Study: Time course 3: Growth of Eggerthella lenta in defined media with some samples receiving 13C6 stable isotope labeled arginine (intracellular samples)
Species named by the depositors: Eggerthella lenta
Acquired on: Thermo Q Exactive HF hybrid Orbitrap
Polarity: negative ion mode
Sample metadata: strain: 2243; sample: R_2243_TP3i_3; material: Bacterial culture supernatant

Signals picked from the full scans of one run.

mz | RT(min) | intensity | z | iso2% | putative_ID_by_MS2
113.926 | 6.98 | 2.3e5 | - | - |
61.988 | 7.02 | 2.8e5 | - | - |
98.939 | 7.05 | 2.2e5 | - | - |
116.929 | 7.12 | 3.3e6 | - | - |
91.004 | 7.12 | 2.6e6 | - | - |
116.921 | 7.12 | 1.3e6 | - | - |
112.986 | 7.12 | 8.1e5 | - | - |
116.035 | 7.12 | 7.1e5 | - | - |
146.922 | 7.12 | 2.2e5 | - | - |
231.932 | 7.13 | 2.1e6 | - | - |
61.988 | 7.13 | 1.2e6 | - | - |
136.892 | 7.13 | 4.8e5 | - | - |
187.942 | 7.13 | 3.8e5 | - | - |
230.013 | 7.13 | 3.0e5 | - | - |
213.010 | 7.13 | 2.7e5 | - | - |
232.931 | 7.13 | 2.1e5 | 1 | - |
276.018 | 7.14 | 2.4e5 | 1 | 24 |
102.932 | 7.21 | 2.0e5 | - | - |
134.895 | 7.23 | 1.6e6 | - | - |
99.926 | 7.23 | 4.9e5 | 1 | 5 |
112.986 | 7.24 | 7.2e5 | - | - |
61.988 | 7.24 | 6.9e5 | - | - |
163.898 | 7.24 | 2.1e5 | - | - |
116.929 | 7.25 | 3.2e6 | - | - |
116.035 | 7.25 | 7.8e5 | - | - |
190.929 | 7.25 | 4.3e5 | - | - |
213.880 | 7.25 | 2.7e5 | - | - |
146.939 | 7.25 | 2.2e5 | - | - |
112.986 | 7.31 | 7.5e5 | - | - |
200.859 | 7.31 | 2.7e5 | - | - |
98.939 | 7.32 | 5.3e5 | - | - |
235.926 | 7.32 | 3.0e5 | 1 | - |
99.926 | 7.33 | 4.0e5 | 1 | - |
144.924 | 7.36 | 8.4e6 | - | - |
145.924 | 7.36 | 9.9e5 | - | - |
142.929 | 7.36 | 4.3e5 | - | - |
115.921 | 7.37 | 1.1e7 | - | - |
100.934 | 7.37 | 9.2e6 | - | - |
116.929 | 7.37 | 3.7e6 | - | - |
116.921 | 7.37 | 1.4e6 | - | - |
101.934 | 7.37 | 1.1e6 | - | - |
113.926 | 7.37 | 6.0e5 | - | - |
117.929 | 7.37 | 4.3e5 | - | - |
117.919 | 7.37 | 3.3e5 | - | - |
102.932 | 7.37 | 2.7e5 | - | - |
114.934 | 7.37 | 2.0e5 | - | - |
116.921 | 7.40 | 9.4e5 | - | - |
61.988 | 7.40 | 8.8e5 | - | - |
98.939 | 7.41 | 4.9e5 | - | - |
61.988 | 7.46 | 8.9e5 | - | - |
146.966 | 7.46 | 2.2e5 | - | - |
194.906 | 7.47 | 7.8e5 | - | - |
115.921 | 7.52 | 8.4e6 | 1 | - |
116.929 | 7.54 | 3.2e6 | - | - |
61.988 | 7.54 | 9.1e5 | - | - |
99.926 | 7.54 | 3.2e5 | - | - |
146.966 | 7.57 | 3.5e5 | - | - |
117.019 | 7.59 | 1.9e6 | 1 | - |
128.035 | 7.59 | 1.2e6 | - | - | C5H6NO3-
99.926 | 7.63 | 3.2e5 | - | - |
102.020 | 7.67 | 2.3e5 | 1 | - |
112.986 | 7.68 | 1.2e7 | 1 | 1 |
248.961 | 7.68 | 8.7e5 | 1 | 2 |
316.948 | 7.68 | 8.6e5 | 1 | 3 |
384.936 | 7.68 | 6.1e5 | 1 | 3 |
452.923 | 7.68 | 5.2e5 | 1 | 3 |
180.973 | 7.68 | 4.5e5 | 1 | - |
99.926 | 7.68 | 4.0e5 | - | - |
520.911 | 7.68 | 3.6e5 | 1 | 4 |
588.899 | 7.68 | 3.0e5 | 1 | 4 |
98.939 | 7.68 | 2.7e5 | - | - |
91.004 | 7.69 | 2.3e6 | - | - |
173.926 | 7.69 | 1.0e6 | 1 | 3 |
116.035 | 7.69 | 7.7e5 | - | - |
116.072 | 7.69 | 6.5e5 | 1 | - |
91.004 | 7.74 | 2.5e6 | - | - |
61.988 | 7.78 | 6.4e5 | - | - |
129.976 | 7.78 | 4.1e5 | - | - |
89.025 | 7.78 | 2.2e5 | - | - |
112.986 | 7.84 | 1.7e6 | - | - |
99.926 | 7.86 | 2.9e5 | - | - |
91.004 | 7.88 | 2.7e6 | - | - |
89.025 | 7.89 | 2.0e5 | - | - |
113.926 | 7.90 | 3.0e5 | - | - |
115.921 | 7.92 | 5.4e6 | - | - |
144.924 | 7.92 | 3.3e6 | - | - |
117.929 | 7.92 | 2.4e5 | - | - |
91.004 | 7.93 | 2.8e6 | - | - |
61.988 | 7.93 | 8.2e5 | - | - |
116.921 | 7.93 | 6.1e5 | - | - |
194.906 | 7.93 | 3.8e5 | - | - |
99.926 | 7.93 | 3.7e5 | 1 | - |
101.934 | 7.94 | 3.9e5 | - | - |
134.895 | 7.98 | 4.7e5 | - | - |
99.926 | 7.98 | 3.4e5 | 1 | - |
146.939 | 7.98 | 2.1e5 | - | - |
115.921 | 8.01 | 4.8e6 | - | - |
113.926 | 8.03 | 2.6e5 | - | - |
112.986 | 8.06 | 1.1e6 | - | - |
116.035 | 8.08 | 6.3e5 | - | - |
116.921 | 8.10 | 4.6e5 | - | - |
91.004 | 8.12 | 2.7e6 | - | - |
190.929 | 8.13 | 4.1e5 | - | - |
61.988 | 8.16 | 1.0e6 | - | - |
99.926 | 8.17 | 3.5e5 | 1 | - |
101.934 | 8.18 | 2.9e5 | - | - |
118.051 | 8.21 | 2.4e7 | 1 | 1 | C4H8NO3-
74.025 | 8.21 | 6.3e5 | - | - |
302.021 | 8.21 | 3.2e5 | 1 | - |
258.979 | 8.22 | 1.4e6 | - | - |
259.091 | 8.22 | 1.1e6 | 1 | 2 |
186.038 | 8.22 | 8.4e5 | 1 | - | C5H9NNaO5-
200.974 | 8.22 | 6.0e5 | - | - |
290.021 | 8.22 | 4.7e5 | - | - |
337.034 | 8.22 | 3.2e5 | 1 | 30 |
217.976 | 8.22 | 2.8e5 | - | - |
155.976 | 8.22 | 2.3e5 | - | - |
231.932 | 8.23 | 1.0e7 | - | - |
91.004 | 8.23 | 2.8e6 | - | - |
116.929 | 8.23 | 2.2e6 | - | - |
187.942 | 8.23 | 1.9e6 | 1 | 3 |
61.988 | 8.23 | 1.4e6 | - | - |
232.931 | 8.23 | 1.1e6 | 1 | 2 |
203.029 | 8.23 | 8.3e5 | 1 | - |
229.937 | 8.23 | 5.3e5 | 1 | 16 |
233.930 | 8.23 | 2.8e5 | 1 | - |
91.004 | 8.26 | 2.8e6 | - | - |
61.988 | 8.28 | 1.3e6 | - | - |
116.921 | 8.28 | 3.9e5 | - | - |
116.921 | 8.30 | 2.5e5 | - | - |
134.895 | 8.32 | 3.1e5 | - | - |
146.966 | 8.36 | 1.7e6 | - | - |
61.988 | 8.36 | 1.2e6 | - | - |
317.099 | 8.42 | 3.2e5 | 1 | - | C12H17N2O8-
213.880 | 8.42 | 2.3e5 | - | - |
112.986 | 8.46 | 1.1e6 | - | - |
145.062 | 8.53 | 4.1e6 | 1 | 1 |
116.035 | 8.53 | 6.8e5 | - | - |
213.049 | 8.53 | 4.0e5 | 1 | - |
230.040 | 8.53 | 2.6e5 | - | - |
91.004 | 8.54 | 3.0e6 | - | - |
61.988 | 8.54 | 1.2e6 | - | - |
231.932 | 8.58 | 6.3e6 | - | - |
112.986 | 8.58 | 8.5e5 | - | - |
232.932 | 8.58 | 6.1e5 | 1 | 3 |
186.958 | 8.58 | 3.9e5 | - | - |
229.937 | 8.58 | 3.1e5 | - | - |
104.035 | 8.59 | 2.4e7 | 1 | 1 | C3H7NO3 [M-H]-
91.004 | 8.59 | 3.0e6 | - | - |
231.060 | 8.59 | 1.5e6 | 1 | 1 |
343.995 | 8.59 | 1.3e6 | 1 | - |
244.963 | 8.59 | 1.2e6 | - | - |
187.942 | 8.59 | 1.1e6 | 1 | 4 |
74.025 | 8.59 | 5.9e5 | - | - |
175.018 | 8.59 | 4.4e5 | - | - |
261.990 | 8.59 | 3.7e5 | - | - |
273.990 | 8.59 | 3.2e5 | - | - |
96.970 | 8.59 | 3.2e5 | - | - |
217.064 | 8.59 | 2.5e5 | - | - |
117.929 | 8.59 | 2.3e5 | - | - |
203.960 | 8.59 | 2.1e5 | 1 | - |
117.019 | 8.60 | 1.2e6 | - | - |
172.023 | 8.60 | 6.6e5 | 1 | - |
309.003 | 8.60 | 2.9e5 | 1 | 29 |
189.013 | 8.61 | 8.0e5 | 1 | - |
116.035 | 8.61 | 7.8e5 | - | - |
146.966 | 8.66 | 1.6e6 | - | - |
134.895 | 8.67 | 2.8e5 | - | - |
146.046 | 8.71 | 9.2e6 | 1 | 1 | C5H8NO4-
315.081 | 8.71 | 4.8e5 | 1 | - |
245.971 | 8.71 | 4.3e5 | - | - |
102.056 | 8.71 | 3.4e5 | - | - |
231.024 | 8.71 | 3.1e5 | - | - |
286.974 | 8.71 | 2.4e5 | 1 | - |
248.922 | 8.71 | 2.2e5 | - | - |
183.971 | 8.71 | 2.1e5 | - | - |
116.035 | 8.72 | 6.6e5 | - | - |
321.142 | 8.73 | 2.8e5 | - | - |
174.088 | 8.77 | 5.6e7 | 1 | 1 |
131.083 | 8.77 | 2.5e7 | 1 | - |
349.184 | 8.77 | 1.1e7 | 1 | 2 | C12H25N6O6-
132.086 | 8.77 | 1.3e6 | 1 | - |
175.086 | 8.77 | 5.4e5 | 1 | - |
274.014 | 8.77 | 4.2e5 | - | - |
157.062 | 8.77 | 3.4e5 | - | - |
101.934 | 8.77 | 2.0e5 | - | - |
212.013 | 8.77 | 3.3e5 | - | - |
91.004 | 8.80 | 3.2e6 | - | - |
237.084 | 8.81 | 9.5e5 | 1 | - |
371.166 | 8.81 | 8.3e5 | 1 | 2 | C12H24N6NaO6-
116.035 | 8.81 | 6.4e5 | - | - |
361.022 | 8.81 | 3.3e5 | 1 | - |
272.066 | 8.82 | 2.4e5 | 1 | - |
61.988 | 8.83 | 8.3e5 | - | - |
242.076 | 8.87 | 2.9e5 | 1 | - |
91.004 | 8.88 | 2.7e6 | - | - |
404.105 | 8.88 | 4.6e5 | 1 | 4 |
387.115 | 8.88 | 3.1e5 | 1 | 4 |
144.924 | 8.92 | 1.2e6 | - | - |
61.988 | 8.92 | 1.1e6 | - | - |
